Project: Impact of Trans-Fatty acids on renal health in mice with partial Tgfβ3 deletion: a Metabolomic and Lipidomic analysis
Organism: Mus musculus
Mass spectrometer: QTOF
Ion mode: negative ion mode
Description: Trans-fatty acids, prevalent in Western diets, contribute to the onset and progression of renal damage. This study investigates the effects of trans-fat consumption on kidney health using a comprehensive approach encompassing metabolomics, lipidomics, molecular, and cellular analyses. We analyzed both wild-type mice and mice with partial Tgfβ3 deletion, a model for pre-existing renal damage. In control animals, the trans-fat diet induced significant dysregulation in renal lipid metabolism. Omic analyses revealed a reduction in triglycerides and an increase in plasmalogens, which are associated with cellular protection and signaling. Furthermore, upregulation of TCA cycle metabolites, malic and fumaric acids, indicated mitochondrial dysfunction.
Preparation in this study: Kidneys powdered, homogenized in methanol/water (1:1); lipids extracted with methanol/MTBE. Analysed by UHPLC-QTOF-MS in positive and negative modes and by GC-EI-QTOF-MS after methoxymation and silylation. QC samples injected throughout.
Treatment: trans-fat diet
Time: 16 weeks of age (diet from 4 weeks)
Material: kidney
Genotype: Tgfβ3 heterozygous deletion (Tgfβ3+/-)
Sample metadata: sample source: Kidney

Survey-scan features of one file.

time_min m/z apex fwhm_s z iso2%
22.03 318.980 9.9e2 9 - -
22.05 129.937 1.1e3 57 - -
22.05 250.145 9.3e2 59 - -
22.06 297.047 1.0e3 46 - -
22.06 742.955 9.4e2 9 - -
22.06 339.988 9.2e2 14 - -
22.06 1074.928 9.0e2 45 - -
22.08 116.986 1.5e3 32 - -
22.10 160.977 2.0e3 35 - -
22.10 137.900 9.1e2 7 - -
22.13 188.947 1.3e3 60 - -
22.13 365.889 1.1e3 178 - -
22.13 231.932 1.1e3 51 - -
22.16 308.979 1.2e3 13 - -
22.16 306.917 9.7e2 42 - -
22.16 224.997 9.5e2 14 - -
22.18 219.967 1.2e3 130 - -
22.18 576.863 1.2e3 116 - -
22.18 362.973 1.1e3 13 - -
22.18 404.979 1.0e3 11 - -
22.18 828.951 9.2e2 89 - -
22.20 746.964 1.2e3 243 - -
22.20 204.955 1.1e3 11 - -
22.20 330.897 9.0e2 34 - -
22.21 180.899 1.7e3 12 - -
22.21 233.942 9.0e2 5 - -
22.21 263.869 8.7e2 35 - -
22.23 180.913 1.4e3 13 - -
22.25 374.986 1.0e3 54 - -
22.25 136.922 9.3e2 8 - -
22.26 646.971 9.9e2 120 - -
22.28 116.986 1.3e3 10 - -
22.28 1065.991 1.2e3 134 - -
22.30 99.945 1.4e3 23 - -
22.30 521.991 8.7e2 11 - -
22.31 366.905 9.0e2 7 - -
22.33 188.933 9.6e2 14 - -
22.33 1324.198 9.1e2 20 - -
22.35 672.955 1.8e3 247 - -
22.36 840.954 2.0e3 189 - -
